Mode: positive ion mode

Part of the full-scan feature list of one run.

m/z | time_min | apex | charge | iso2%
397.323 | 16.49 | 2.3e1 | - | -
557.464 | 16.49 | 2.0e1 | - | -
715.196 | 16.49 | 1.4e1 | - | -
147.934 | 16.49 | 1.4e1 | - | -
498.492 | 16.50 | 2.0e1 | - | -
584.496 | 16.50 | 1.4e1 | - | -
616.574 | 16.51 | 5.1e1 | - | -
666.662 | 16.51 | 3.9e1 | - | -
510.494 | 16.51 | 3.7e1 | - | -
487.360 | 16.51 | 2.6e1 | - | -
521.491 | 16.51 | 2.1e1 | - | -
694.706 | 16.51 | 2.1e1 | - | -
584.613 | 16.51 | 1.9e1 | - | -
577.377 | 16.51 | 1.8e1 | - | -
223.983 | 16.51 | 1.3e1 | - | -
111.520 | 16.51 | 1.3e1 | - | -
705.515 | 16.51 | 3.7e1 | - | -
563.541 | 16.51 | 2.9e1 | - | -
658.637 | 16.51 | 2.3e1 | - | -
680.674 | 16.51 | 2.1e1 | - | -
527.519 | 16.51 | 1.9e1 | - | -
517.438 | 16.51 | 1.5e1 | - | -
611.190 | 16.52 | 3.9e1 | - | -
595.599 | 16.52 | 3.9e1 | - | -
313.240 | 16.52 | 3.1e1 | - | -
139.990 | 16.52 | 3.0e1 | - | -
539.523 | 16.52 | 2.6e1 | - | -
636.635 | 16.53 | 5.3e1 | - | -
648.635 | 16.53 | 5.2e1 | - | -
612.175 | 16.53 | 3.7e1 | - | -
512.523 | 16.53 | 3.4e1 | - | -
607.603 | 16.53 | 3.2e1 | - | -
686.638 | 16.53 | 3.2e1 | - | -
547.491 | 16.53 | 2.9e1 | - | -
243.887 | 16.53 | 2.5e1 | - | -
531.437 | 16.53 | 2.0e1 | - | -
533.472 | 16.53 | 1.7e1 | - | -
694.499 | 16.53 | 1.4e1 | - | -
514.542 | 16.54 | 1.7e1 | - | -
540.545 | 16.55 | 5.2e1 | - | -
662.646 | 16.55 | 5.0e1 | - | -
313.231 | 16.55 | 3.1e1 | - | -
706.716 | 16.55 | 2.0e1 | - | -
703.556 | 16.55 | 1.4e1 | - | -
582.596 | 16.56 | 5.2e1 | 1 | -
650.650 | 16.56 | 4.8e1 | - | -
401.288 | 16.56 | 4.2e1 | - | -
560.514 | 16.56 | 3.5e1 | - | -
546.489 | 16.56 | 3.4e1 | - | -
103.957 | 16.56 | 2.8e1 | - | -
553.548 | 16.56 | 2.5e1 | - | -
646.637 | 16.57 | 4.4e1 | - | -
630.588 | 16.57 | 3.5e1 | - | -
600.547 | 16.57 | 3.3e1 | - | -
520.484 | 16.57 | 2.4e1 | - | -
702.678 | 16.57 | 2.3e1 | - | -
327.249 | 16.57 | 2.0e1 | - | -
626.556 | 16.57 | 1.7e1 | - | -
611.628 | 16.57 | 1.5e1 | - | -
217.106 | 16.57 | 3.9e1 | - | -
548.511 | 16.57 | 3.7e1 | - | -
184.983 | 16.57 | 2.7e1 | - | -
577.553 | 16.57 | 2.6e1 | - | -
654.561 | 16.57 | 2.0e1 | - | -
136.024 | 16.57 | 1.8e1 | - | -
719.536 | 16.57 | 1.4e1 | - | -
494.816 | 16.57 | 1.3e1 | - | -
355.289 | 16.57 | 1.1e1 | - | -
561.511 | 16.58 | 2.5e1 | - | -
141.959 | 16.58 | 2.1e1 | - | -
556.459 | 16.58 | 1.6e1 | - | -
635.482 | 16.58 | 1.5e1 | - | -
541.467 | 16.58 | 1.5e1 | - | -
712.671 | 16.58 | 1.4e1 | - | -
611.180 | 16.59 | 4.9e1 | - | -
540.536 | 16.59 | 4.3e1 | - | -
524.515 | 16.59 | 4.0e1 | - | -
607.592 | 16.59 | 3.8e1 | - | -
591.556 | 16.59 | 3.0e1 | - | -
623.629 | 16.59 | 2.9e1 | - | -
143.958 | 16.59 | 2.3e1 | - | -
530.451 | 16.59 | 2.2e1 | - | -
511.491 | 16.59 | 1.9e1 | - | -
129.991 | 16.59 | 1.5e1 | - | -
105.953 | 16.59 | 1.3e1 | - | -
576.549 | 16.60 | 4.3e1 | - | -
651.655 | 16.60 | 3.0e1 | - | -
551.523 | 16.60 | 3.0e1 | - | -
533.476 | 16.60 | 2.3e1 | - | -
140.994 | 16.60 | 2.0e1 | - | -
568.440 | 16.60 | 1.1e1 | - | -
479.323 | 16.60 | 8.1e0 | - | -
613.530 | 16.61 | 2.4e1 | - | -
532.478 | 16.61 | 2.3e1 | - | -
624.642 | 16.62 | 4.1e1 | - | -
642.590 | 16.62 | 3.9e1 | - | -
563.515 | 16.62 | 3.5e1 | - | -
583.603 | 16.62 | 3.2e1 | - | -
517.435 | 16.62 | 2.4e1 | - | -
705.508 | 16.62 | 2.0e1 | - | -
105.957 | 16.62 | 1.4e1 | - | -
146.984 | 16.62 | 4.9e1 | - | -
602.559 | 16.62 | 4.3e1 | - | -
676.679 | 16.62 | 3.7e1 | - | -
556.573 | 16.62 | 2.4e1 | - | -
496.477 | 16.62 | 2.4e1 | - | -
529.420 | 16.62 | 2.3e1 | - | -
698.649 | 16.62 | 2.3e1 | - | -
710.644 | 16.62 | 1.3e1 | - | -
170.098 | 16.62 | 1.3e1 | - | -
528.535 | 16.62 | 1.2e1 | - | -
129.988 | 16.62 | 9.8e0 | - | -
690.687 | 16.63 | 4.3e1 | - | -
664.670 | 16.63 | 4.1e1 | - | -
485.368 | 16.63 | 3.2e1 | - | -
708.517 | 16.63 | 2.0e1 | - | -
700.672 | 16.63 | 1.6e1 | - | -
505.443 | 16.63 | 1.5e1 | - | -
685.639 | 16.63 | 1.5e1 | - | -
542.572 | 16.63 | 1.5e1 | - | -
708.656 | 16.63 | 1.0e1 | - | -
637.638 | 16.64 | 2.9e1 | - | -
525.512 | 16.64 | 2.5e1 | - | -
514.534 | 16.64 | 1.3e1 | - | -
550.522 | 16.65 | 4.8e1 | - | -
647.620 | 16.65 | 2.9e1 | - | -
584.601 | 16.65 | 1.9e1 | - | -
396.331 | 16.65 | 9.1e0 | - | -
554.558 | 16.66 | 4.5e1 | - | -
489.334 | 16.66 | 3.3e1 | - | -
668.644 | 16.66 | 2.1e1 | - | -
140.993 | 16.66 | 1.2e1 | - | -
401.280 | 16.67 | 3.8e1 | - | -
577.535 | 16.67 | 3.7e1 | - | -
261.140 | 16.67 | 3.1e1 | - | -
647.610 | 16.67 | 2.5e1 | - | -
692.679 | 16.67 | 2.4e1 | - | -
561.521 | 16.67 | 2.2e1 | - | -
327.242 | 16.67 | 1.9e1 | - | -
691.656 | 16.67 | 1.7e1 | - | -
700.540 | 16.67 | 1.1e1 | - | -
471.326 | 16.67 | 1.0e1 | - | -
357.265 | 16.68 | 4.7e1 | - | -
136.021 | 16.68 | 1.8e1 | - | -
600.538 | 16.68 | 2.8e1 | - | -
508.487 | 16.68 | 2.3e1 | - | -
578.565 | 16.69 | 5.1e1 | - | -
593.566 | 16.69 | 3.3e1 | - | -
674.662 | 16.69 | 3.2e1 | - | -
684.613 | 16.69 | 2.7e1 | - | -
686.671 | 16.69 | 2.5e1 | - | -
659.621 | 16.69 | 2.2e1 | - | -
575.404 | 16.69 | 1.9e1 | - | -
139.993 | 16.69 | 1.7e1 | - | -
523.489 | 16.70 | 2.1e1 | - | -
621.615 | 16.71 | 3.6e1 | - | -
341.261 | 16.71 | 2.2e1 | - | -
585.502 | 16.71 | 1.9e1 | - | -
397.321 | 16.71 | 1.3e1 | - | -
215.119 | 16.71 | 1.1e1 | - | -
596.617 | 16.72 | 4.9e1 | - | -
624.634 | 16.72 | 4.6e1 | - | -
664.680 | 16.72 | 3.5e1 | - | -
443.327 | 16.72 | 2.6e1 | - | -
473.342 | 16.72 | 2.0e1 | - | -
629.577 | 16.72 | 2.0e1 | - | -
470.466 | 16.72 | 1.4e1 | - | -
486.499 | 16.72 | 7.1e0 | - | -
656.587 | 16.73 | 3.5e1 | - | -
553.542 | 16.73 | 2.8e1 | - | -
559.485 | 16.73 | 2.4e1 | - | -
643.594 | 16.73 | 1.6e1 | - | -
250.171 | 16.73 | 1.5e1 | - | -
658.618 | 16.73 | 4.0e1 | - | -
510.488 | 16.73 | 3.5e1 | - | -
415.286 | 16.73 | 3.3e1 | - | -
526.529 | 16.73 | 2.8e1 | - | -
714.674 | 16.73 | 2.0e1 | - | -
528.549 | 16.73 | 1.6e1 | - | -
410.356 | 16.73 | 1.5e1 | - | -
170.095 | 16.73 | 1.2e1 | - | -
146.979 | 16.74 | 4.4e1 | - | -
660.629 | 16.74 | 4.2e1 | - | -
554.557 | 16.74 | 4.1e1 | - | -
692.690 | 16.74 | 3.5e1 | - | -
583.586 | 16.74 | 2.8e1 | - | -
714.664 | 16.74 | 2.1e1 | - | -
438.387 | 16.74 | 1.4e1 | - | -
499.396 | 16.74 | 1.2e1 | - | -
497.482 | 16.75 | 1.6e1 | - | -
540.547 | 16.76 | 4.5e1 | - | -
610.613 | 16.76 | 4.3e1 | - | -
531.383 | 16.76 | 3.1e1 | - | -
525.515 | 16.76 | 2.9e1 | - | -
575.527 | 16.76 | 2.8e1 | - | -
617.573 | 16.76 | 2.7e1 | - | -
625.635 | 16.76 | 2.3e1 | - | -
577.383 | 16.76 | 1.5e1 | - | -
407.346 | 16.76 | 1.3e1 | - | -
182.189 | 16.77 | 5.1e1 | - | -
